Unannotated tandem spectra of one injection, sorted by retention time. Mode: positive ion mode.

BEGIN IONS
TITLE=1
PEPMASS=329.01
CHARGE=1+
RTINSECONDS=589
98.985 100
104.993 5
174.993 36
176.990 21
247.005 4
251.002 8
252.999 13
329.006 4
END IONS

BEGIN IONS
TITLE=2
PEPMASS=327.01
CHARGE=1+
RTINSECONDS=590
98.985 100
174.993 50
251.001 19
327.010 3
END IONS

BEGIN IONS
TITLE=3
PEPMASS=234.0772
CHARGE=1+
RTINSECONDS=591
88.022 6
112.074 16
113.108 9
144.994 72
155.071 2
173.081 7
179.107 5
217.108 30
234.078 100
END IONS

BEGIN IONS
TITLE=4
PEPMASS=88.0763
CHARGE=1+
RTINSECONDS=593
70.066 26
72.045 6
72.082 38
88.077 100
END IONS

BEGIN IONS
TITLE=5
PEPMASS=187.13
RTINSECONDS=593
83.086 10
88.022 70
104.993 48
142.069 5
187.127 100
END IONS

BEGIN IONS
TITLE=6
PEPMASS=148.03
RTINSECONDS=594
58.901 6
65.040 10
88.979 7
121.029 100
123.965 70
130.087 71
END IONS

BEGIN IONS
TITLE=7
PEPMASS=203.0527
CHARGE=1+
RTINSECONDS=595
98.976 19
116.987 16
121.967 2
134.997 12
157.050 5
161.968 2
178.039 14
179.980 6
196.050 6
203.053 100
END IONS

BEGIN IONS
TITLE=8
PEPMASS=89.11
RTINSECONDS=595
70.066 11
72.045 12
72.082 100
73.085 3
END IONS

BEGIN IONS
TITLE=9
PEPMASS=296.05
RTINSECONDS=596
59.050 4
88.077 14
104.071 3
113.013 3
184.020 100
194.038 3
240.083 55
250.988 17
269.035 14
END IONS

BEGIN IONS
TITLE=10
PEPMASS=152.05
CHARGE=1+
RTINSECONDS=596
58.066 12
59.050 1
59.074 15
89.061 4
98.979 1
129.933 2
152.048 100
END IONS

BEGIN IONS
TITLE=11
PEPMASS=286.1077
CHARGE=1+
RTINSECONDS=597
104.072 3
178.039 13
196.050 7
245.082 29
263.092 100
264.097 5
281.103 8
END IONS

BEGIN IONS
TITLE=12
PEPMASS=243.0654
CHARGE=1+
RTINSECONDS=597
98.976 19
116.987 16
130.939 6
134.997 13
178.040 16
196.050 9
202.039 86
203.054 20
220.050 100
238.060 5
END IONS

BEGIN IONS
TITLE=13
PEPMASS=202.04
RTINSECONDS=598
98.976 90
114.056 6
116.987 100
134.997 67
159.971 12
177.981 35
178.039 67
179.979 10
196.050 42
202.039 44
END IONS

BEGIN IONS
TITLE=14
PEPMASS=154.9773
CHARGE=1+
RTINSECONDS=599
58.066 4
59.074 3
69.962 4
95.061 21
131.962 60
149.973 100
154.978 6
END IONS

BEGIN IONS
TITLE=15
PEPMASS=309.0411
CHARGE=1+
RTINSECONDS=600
59.062 100
60.057 12
148.035 4
267.064 17
285.074 51
286.078 9
END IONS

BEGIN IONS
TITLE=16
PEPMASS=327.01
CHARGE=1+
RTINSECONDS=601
98.985 100
174.993 59
251.001 21
263.092 11
281.035 4
END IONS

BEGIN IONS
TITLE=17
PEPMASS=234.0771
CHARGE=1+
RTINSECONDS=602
112.074 16
113.108 3
144.994 71
217.108 11
234.078 100
END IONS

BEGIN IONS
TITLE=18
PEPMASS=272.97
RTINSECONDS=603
148.035 98
203.033 5
272.971 100
END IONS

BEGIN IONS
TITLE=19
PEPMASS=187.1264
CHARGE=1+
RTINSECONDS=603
83.086 10
88.022 78
104.993 32
142.069 3
187.127 100
END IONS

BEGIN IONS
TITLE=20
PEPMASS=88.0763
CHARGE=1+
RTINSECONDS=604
70.066 25
72.045 7
72.082 42
88.077 100
END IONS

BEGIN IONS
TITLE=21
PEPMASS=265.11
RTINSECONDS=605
122.072 100
123.075 4
144.048 27
201.055 5
223.979 4
224.021 13
241.989 11
242.032 25
256.004 4
265.113 5
END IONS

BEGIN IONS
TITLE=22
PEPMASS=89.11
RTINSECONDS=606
70.066 12
72.045 12
72.082 100
END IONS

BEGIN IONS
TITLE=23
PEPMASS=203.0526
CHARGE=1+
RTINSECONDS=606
98.976 17
116.987 19
134.997 12
146.839 3
157.050 10
161.968 4
178.040 14
179.979 15
196.049 5
203.053 100
END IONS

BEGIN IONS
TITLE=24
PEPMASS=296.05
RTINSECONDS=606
87.045 3
87.051 3
88.077 15
155.036 3
184.020 100
218.809 3
240.082 51
241.987 4
250.989 27
269.035 18
END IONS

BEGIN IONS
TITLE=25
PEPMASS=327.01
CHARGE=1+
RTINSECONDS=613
98.985 100
174.993 56
251.001 21
END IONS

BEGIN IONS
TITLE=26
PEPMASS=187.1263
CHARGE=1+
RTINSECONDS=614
83.087 14
88.022 91
104.993 53
105.049 4
142.069 5
187.127 100
END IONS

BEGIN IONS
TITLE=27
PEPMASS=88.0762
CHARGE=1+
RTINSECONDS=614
70.066 26
72.045 5
72.082 35
88.077 100
END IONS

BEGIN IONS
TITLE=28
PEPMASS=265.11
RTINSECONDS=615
122.072 100
123.075 3
144.048 24
223.977 9
241.988 23
242.032 4
256.005 6
END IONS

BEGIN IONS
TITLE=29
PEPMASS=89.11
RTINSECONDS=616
70.066 13
72.045 16
72.082 100
END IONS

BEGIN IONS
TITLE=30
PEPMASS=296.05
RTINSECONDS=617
88.077 23
98.880 3
184.020 100
240.082 60
250.989 61
269.036 40
291.985 5
END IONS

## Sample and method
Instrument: Q Exactive
Preparation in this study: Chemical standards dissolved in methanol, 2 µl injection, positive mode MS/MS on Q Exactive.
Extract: methanol
Material: chemical standards of root exudate compounds
Run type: standard
Method: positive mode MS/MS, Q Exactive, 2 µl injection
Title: Library of exudate compounds
Accession: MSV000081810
